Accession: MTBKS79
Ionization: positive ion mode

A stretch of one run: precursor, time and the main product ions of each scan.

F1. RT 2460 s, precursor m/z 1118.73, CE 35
[414.41,74], [470.45,100], [524.09,82], [714.14,33], [859.29,67], [962.86,68],
[1006.97,74], [1101.29,60]

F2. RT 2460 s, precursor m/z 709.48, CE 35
[579.43,2], [597.00,34], [597.61,100]

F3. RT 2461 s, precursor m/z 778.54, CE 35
[262.72,8], [280.40,7], [331.34,19], [384.21,4], [430.08,17], [481.66,10],
[497.21,17], [500.31,100], [503.86,15], [518.07,52], [599.05,12], [631.95,3],
[665.51,16], [666.47,24], [714.60,24], [722.55,6], [732.37,4], [760.21,5]

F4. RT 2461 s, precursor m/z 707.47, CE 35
[539.59,3], [577.52,4], [595.51,100], [613.50,5], [689.25,4]

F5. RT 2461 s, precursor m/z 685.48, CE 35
[249.11,12], [260.29,4], [317.35,42], [335.25,8], [342.03,7], [356.09,9],
[384.32,5], [389.48,10], [403.38,4], [406.96,7], [423.34,9], [427.36,12],
[432.59,6], [455.33,5], [473.09,40], [474.39,19], [476.39,16], [537.60,7],
[540.03,7], [544.24,17], [573.38,41], [587.47,100], [591.40,6], [605.32,8],
[635.14,13], [653.11,33], [667.10,54], [667.99,15]

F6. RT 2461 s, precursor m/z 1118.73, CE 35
[539.50,16], [883.59,66], [934.43,25], [961.49,73], [966.56,30], [971.29,44],
[994.76,100], [1060.72,18]

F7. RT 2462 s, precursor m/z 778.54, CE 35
[230.30,6], [339.33,8], [347.31,7], [441.29,6], [486.43,5], [499.90,18],
[500.50,72], [518.21,100], [551.30,6], [560.94,3], [575.51,3], [577.49,11],
[595.41,16], [665.38,8], [666.61,38], [700.21,11], [760.25,24]

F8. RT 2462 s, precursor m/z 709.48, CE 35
[596.69,14], [597.48,100], [691.44,2]

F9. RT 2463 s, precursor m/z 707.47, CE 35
[521.54,5], [595.56,100], [609.18,3], [613.45,6], [675.58,2], [689.42,3]

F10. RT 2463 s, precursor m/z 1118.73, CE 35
[499.44,84], [524.09,100], [621.47,47], [654.50,20], [1008.60,93], [1090.95,99]

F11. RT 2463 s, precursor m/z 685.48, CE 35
[203.22,15], [213.20,10], [265.21,10], [267.00,5], [279.15,7], [293.21,5],
[321.42,8], [349.13,13], [351.53,15], [391.09,11], [403.98,6], [405.25,18],
[429.24,29], [431.27,10], [441.34,15], [475.20,19], [479.55,7], [503.16,10],
[524.61,11], [527.33,6], [573.50,100], [587.68,19], [596.50,7], [605.56,28],
[626.31,19], [635.65,5], [653.23,8], [667.28,8]

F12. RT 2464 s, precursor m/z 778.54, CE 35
[243.25,10], [284.58,16], [308.24,5], [331.27,3], [345.07,3], [399.13,11],
[442.12,9], [444.32,3], [454.35,6], [486.50,4], [500.31,64], [518.16,100],
[549.37,17], [573.25,10], [574.69,28], [580.42,12], [637.31,7], [648.58,10],
[658.96,14], [664.86,3], [665.78,10], [666.41,16], [680.43,11], [719.83,13],
[742.41,6], [747.52,14], [760.33,8], [761.50,13]
